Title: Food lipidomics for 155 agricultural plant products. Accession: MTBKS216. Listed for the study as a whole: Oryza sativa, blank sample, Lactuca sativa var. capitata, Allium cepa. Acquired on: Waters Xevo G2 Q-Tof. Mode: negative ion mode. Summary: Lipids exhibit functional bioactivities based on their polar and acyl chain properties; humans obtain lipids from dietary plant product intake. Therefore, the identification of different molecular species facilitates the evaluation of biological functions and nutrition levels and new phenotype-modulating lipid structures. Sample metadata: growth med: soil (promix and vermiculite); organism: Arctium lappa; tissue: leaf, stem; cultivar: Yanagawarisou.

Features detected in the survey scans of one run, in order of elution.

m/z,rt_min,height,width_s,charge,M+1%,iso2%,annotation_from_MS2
833.504,2.97,1.7e3,5,-,-,-,
787.494,2.99,2.5e3,5,-,-,-,
281.245,2.99,1.2e3,3,-,-,-,
823.484,2.99,1.1e3,4,1,51,-,
850.502,2.99,7.4e2,6,-,-,-,
435.312,3.02,5.4e3,3,1,35,5,
695.466,3.02,7.3e2,9,-,-,-,
197.805,3.03,7.3e2,5,-,-,-,
671.462,3.04,7.8e2,8,1,47,-,
823.470,3.06,1.1e3,2,-,-,-,
975.592,3.07,8.1e2,3,1,69,-,
858.552,3.08,4.7e3,4,1,63,20,
461.328,3.09,9.3e2,3,-,-,-,
842.552,3.09,1.2e3,5,-,-,-,
405.301,3.12,1.7e4,3,1,29,-,C25H41O4-
835.532,3.14,1.7e3,4,1,51,-,
449.366,3.14,9.1e2,2,-,-,-,
834.541,3.15,9.8e2,5,-,-,-,
827.501,3.15,7.8e2,3,-,-,-,
734.479,3.15,7.3e2,3,-,-,-,
609.394,3.15,1.5e3,2,-,-,-,
854.538,3.15,7.8e2,6,-,-,-,
619.424,3.16,5.8e3,4,1,41,-,
431.317,3.17,3.0e3,5,1,32,-,
936.460,3.18,1.1e3,5,-,-,-,
837.484,3.20,1.5e5,4,1,52,21,
834.555,3.22,2.8e3,4,1,63,-,
935.453,3.22,1.9e3,5,-,-,-,
853.490,3.22,1.3e3,4,1,60,-,
787.467,3.22,1.1e3,6,1,49,17,
937.443,3.22,7.7e2,5,1,48,-,
825.487,3.25,7.7e2,3,1,56,-,
818.551,3.25,7.4e2,5,-,-,-,
607.423,3.26,3.3e3,4,-,-,-,
521.420,3.26,1.2e3,4,-,-,-,
180.838,3.27,7.9e2,16,-,-,-,
819.565,3.27,7.5e2,3,-,-,-,
619.420,3.29,4.9e3,4,1,33,-,
609.399,3.29,1.1e3,5,-,-,-,
840.545,3.29,9.8e2,3,-,-,-,
